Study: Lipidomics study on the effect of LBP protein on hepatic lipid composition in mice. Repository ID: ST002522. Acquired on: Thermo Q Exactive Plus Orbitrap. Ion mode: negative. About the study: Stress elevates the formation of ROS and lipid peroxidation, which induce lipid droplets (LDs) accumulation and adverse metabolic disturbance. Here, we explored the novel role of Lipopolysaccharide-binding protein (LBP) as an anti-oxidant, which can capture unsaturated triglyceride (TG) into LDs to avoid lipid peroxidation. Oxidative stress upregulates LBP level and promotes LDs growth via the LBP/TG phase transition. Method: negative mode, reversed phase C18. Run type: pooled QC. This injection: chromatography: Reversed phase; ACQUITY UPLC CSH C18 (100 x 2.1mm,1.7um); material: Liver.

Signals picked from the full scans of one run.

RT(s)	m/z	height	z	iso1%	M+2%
700	1209.7315	4.4e5	1	69	-
700	872.5792	2.8e5	1	64	-
700	1152.7636	2.5e5	1	79	32
700	848.5804	2.5e5	1	52	-
700	718.5640	2.2e5	-	-	-
700	802.6394	1.8e5	-	-	-
700	712.5658	1.6e5	1	42	-
700	762.5998	8.9e4	-	-	-
700	940.5670	8.5e4	1	60	-
700	1485.9250	7.6e4	-	-	-
701	692.5451	1.3e6	1	38	-
701	738.5362	7.8e5	1	63	-
701	759.5609	6.0e5	1	41	-
701	663.5698	3.8e5	-	-	-
701	714.6046	2.9e5	-	-	-
701	578.5523	2.9e5	-	-	-
701	705.5239	2.5e5	1	62	-
701	820.5868	2.2e5	1	58	-
701	828.5731	1.9e5	-	-	-
701	248.9607	1.8e5	-	-	-
701	732.5491	1.7e5	-	-	-
701	665.5958	1.6e5	-	-	-
701	1277.7190	1.2e5	1	69	-
701	658.4791	1.2e5	-	-	-
701	660.4777	1.1e5	-	-	-
701	872.6382	9.6e4	1	44	-
703	721.5437	2.3e5	1	42	-
703	934.6552	2.0e5	1	62	23
703	664.5885	1.8e5	-	-	-
703	920.6761	1.6e5	1	68	-
703	894.5487	9.6e4	1	48	-
704	702.5448	1.4e6	1	47	-
704	654.5665	1.2e5	-	-	-
704	770.5323	1.2e5	-	-	-
705	796.5867	1.3e6	1	53	15
705	840.6575	1.0e6	1	47	16
705	758.5712	8.5e5	-	-	-
705	708.6154	6.5e5	1	43	-
705	1213.7665	4.8e5	1	65	30
705	830.6310	1.8e5	-	-	-
705	725.6061	1.6e5	-	-	-
705	940.6711	1.3e5	-	-	-
705	908.6458	1.3e5	-	-	-
705	776.6031	1.3e5	1	52	-
707	872.6836	1.5e6	1	57	17
707	862.6490	3.8e5	1	47	36
707	864.5776	1.2e5	1	59	-
707	871.6620	1.0e5	-	-	-
707	889.6743	9.7e4	-	-	-
707	864.5332	9.1e4	-	-	-
708	666.5606	1.5e6	1	65	41
708	822.6023	1.2e6	1	50	15
708	693.5792	1.1e6	1	48	-
708	846.5643	1.1e6	1	52	-
708	1079.7320	4.2e5	1	65	24
708	796.5476	4.1e5	1	45	-
708	698.5905	3.9e5	1	46	-
708	791.5748	3.5e5	-	-	-
708	914.5514	2.6e5	-	-	-
708	882.6285	2.4e5	1	51	-
708	808.5847	1.9e5	-	-	-
708	715.6034	1.7e5	1	39	-
708	892.6549	1.2e5	-	-	-
708	838.6372	1.0e5	1	63	-
708	746.5848	9.4e4	-	-	-
708	630.5838	8.5e4	-	-	-
710	846.6689	1.3e6	1	41	-
710	844.6430	6.0e5	-	-	-
710	640.5445	4.8e5	-	-	-
710	718.5625	2.5e5	-	-	-
710	819.6614	1.8e5	-	-	-
710	1497.9252	1.1e5	-	-	-
711	993.6509	3.7e5	1	54	-
712	972.6608	1.1e5	-	-	-
714	214.6696	1.4e6	-	-	-
714	214.4255	1.2e6	2	16	-
714	847.6480	8.3e5	1	59	37
714	214.6763	6.0e5	-	-	-
714	1739.3450	3.1e5	1	49	-
714	704.5590	3.0e5	1	43	-
714	858.8041	2.6e5	-	-	-
714	987.6309	2.4e5	1	53	-
714	301.2176	2.4e5	-	-	-
714	941.6403	2.2e5	1	52	-
714	1002.6025	1.5e5	-	-	-
715	657.5125	8.9e5	1	39	16
715	874.6665	3.8e5	1	42	-
716	726.6260	1.4e6	1	60	15
716	732.5468	4.7e5	-	-	-
716	680.5838	2.2e5	1	55	-
716	750.5801	1.7e5	-	-	-
716	315.2541	1.0e5	-	-	-
718	863.6861	1.3e6	1	51	16
718	208.1657	9.7e5	-	-	-
718	207.9213	8.5e5	-	-	-
718	840.6582	5.6e5	-	-	-
718	208.1721	4.2e5	-	-	-
718	936.6710	3.9e5	1	41	-
718	744.5536	2.4e5	1	55	-
718	706.5993	2.4e5	-	-	-
